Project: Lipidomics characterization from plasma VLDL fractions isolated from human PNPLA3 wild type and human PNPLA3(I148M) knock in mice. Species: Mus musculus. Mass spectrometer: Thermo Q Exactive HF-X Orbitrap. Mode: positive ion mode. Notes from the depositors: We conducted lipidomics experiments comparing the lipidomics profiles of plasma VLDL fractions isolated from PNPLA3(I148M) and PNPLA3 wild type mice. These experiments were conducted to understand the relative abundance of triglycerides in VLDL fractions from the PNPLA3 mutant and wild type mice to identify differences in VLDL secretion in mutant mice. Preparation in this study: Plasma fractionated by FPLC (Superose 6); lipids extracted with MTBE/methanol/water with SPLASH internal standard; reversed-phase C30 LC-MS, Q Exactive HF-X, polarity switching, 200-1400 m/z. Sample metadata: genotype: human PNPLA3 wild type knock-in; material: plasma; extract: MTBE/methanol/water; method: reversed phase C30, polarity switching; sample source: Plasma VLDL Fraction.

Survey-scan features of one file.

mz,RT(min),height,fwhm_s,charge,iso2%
203.1504,15.33,1.3e5,26,-,-
211.1441,15.33,1.2e5,21,-,-
275.1171,15.33,1.2e5,8,-,-
222.1349,15.33,1.1e5,22,-,-
219.0860,15.33,1.0e5,7,-,-
393.3342,15.35,1.3e5,72,-,-
1011.9072,15.35,1.2e5,4,-,-
503.4940,15.36,1.3e5,31,-,-
209.1649,15.36,1.2e5,72,-,-
430.3645,15.36,1.1e5,14,-,-
343.2245,15.38,1.3e5,58,-,-
353.1934,15.38,1.1e5,12,-,-
215.1755,15.38,1.1e5,42,-,-
204.1240,15.39,1.1e5,29,-,-
337.1380,15.39,1.0e5,17,-,-
629.5037,15.40,1.2e5,11,-,-
339.2141,15.40,1.2e5,17,-,-
292.0144,15.42,1.0e5,6,-,-
369.3503,15.42,1.0e5,5,-,-
414.2699,15.43,1.2e5,28,-,-
800.6193,15.43,1.2e5,8,-,-
578.5706,15.43,1.1e5,26,-,-
297.1671,15.48,1.5e5,147,-,-
378.3214,15.48,1.1e5,20,-,-
513.4199,15.49,1.6e5,223,-,-
249.1463,15.49,1.0e5,10,-,-
343.0450,15.49,1.0e5,36,-,-
275.2776,15.51,1.0e5,10,-,-
610.5414,15.52,1.5e5,5,-,-
356.9094,15.52,1.2e5,7,-,-
278.1603,15.52,1.1e5,5,-,-
659.6047,15.54,1.8e5,80,-,-
641.5123,15.55,1.6e5,5,-,-
601.4725,15.55,1.2e5,72,-,-
338.1080,15.57,2.2e5,325,-,-
313.1168,15.57,1.6e5,98,-,-
372.2805,15.57,1.3e5,19,-,-
786.6858,15.57,1.2e5,9,-,-
1072.9437,15.57,1.2e5,35,-,-
225.1458,15.57,1.0e5,5,-,-
437.1936,15.57,1.0e5,20,-,-
293.1970,15.57,1.0e5,20,-,-
605.5991,15.58,1.6e5,80,-,-
302.3054,15.58,1.1e5,16,-,-
740.5792,15.58,1.1e5,11,-,-
207.1493,15.58,1.1e5,18,-,-
287.1829,15.58,1.0e5,10,-,-
1033.8899,15.60,1.8e5,13,1,-
305.1573,15.60,1.3e5,8,-,-
428.3890,15.60,1.3e5,16,-,-
432.2384,15.60,1.2e5,11,-,-
340.3323,15.60,1.1e5,19,-,-
337.1608,15.60,1.1e5,27,-,-
246.1204,15.60,1.1e5,11,-,-
1011.9071,15.61,2.6e5,12,1,52
679.6355,15.61,1.4e5,43,-,-
476.3070,15.61,1.2e5,53,-,-
505.5097,15.63,4.7e5,231,-,-
521.4547,15.63,1.4e5,11,-,-
203.1504,15.63,1.3e5,25,-,-
216.1457,15.63,1.3e5,21,-,-
494.4766,15.66,1.3e5,13,-,-
306.0313,15.66,1.2e5,41,-,-
503.4939,15.66,1.1e5,5,-,-
645.4988,15.67,1.1e5,22,-,-
339.2141,15.67,1.1e5,35,-,-
378.3211,15.67,1.0e5,12,-,-
321.2040,15.67,1.0e5,19,-,-
356.9094,15.68,1.3e5,12,-,-
475.4629,15.68,1.3e5,24,-,-
818.2253,15.70,1.3e5,4,-,-
249.1462,15.70,1.0e5,7,-,-
716.5527,15.71,1.5e5,122,-,-
814.6401,15.71,1.2e5,5,-,-
204.1239,15.74,1.1e5,9,-,-
294.2278,15.74,1.1e5,25,-,-
285.2981,15.74,1.0e5,6,-,-
641.5986,15.76,4.3e5,11,1,-
549.5364,15.76,3.8e5,311,1,-
643.6106,15.76,1.8e5,9,-,-
421.3520,15.76,1.6e5,191,-,-
255.1450,15.76,1.4e5,165,-,-
496.3850,15.76,1.3e5,11,-,-
381.3405,15.76,1.3e5,71,-,-
221.1013,15.76,1.2e5,26,-,-
249.1559,15.76,1.1e5,19,-,-
621.6296,15.77,2.4e5,10,-,-
297.2035,15.77,1.6e5,260,-,-
665.5994,15.77,1.6e5,42,-,-
270.1559,15.77,1.1e5,19,-,-
282.1177,15.77,1.0e5,28,-,-
790.5894,15.79,1.4e5,51,-,-
629.5035,15.79,1.3e5,5,-,-
291.2538,15.79,1.3e5,43,-,-
215.2201,15.79,1.1e5,10,-,-
546.2858,15.80,1.2e5,88,-,-
811.6697,15.83,1.9e5,8,-,-
429.3190,15.83,1.4e5,145,-,-
632.5826,15.83,1.3e5,12,-,-
714.6590,15.83,1.1e5,11,-,-
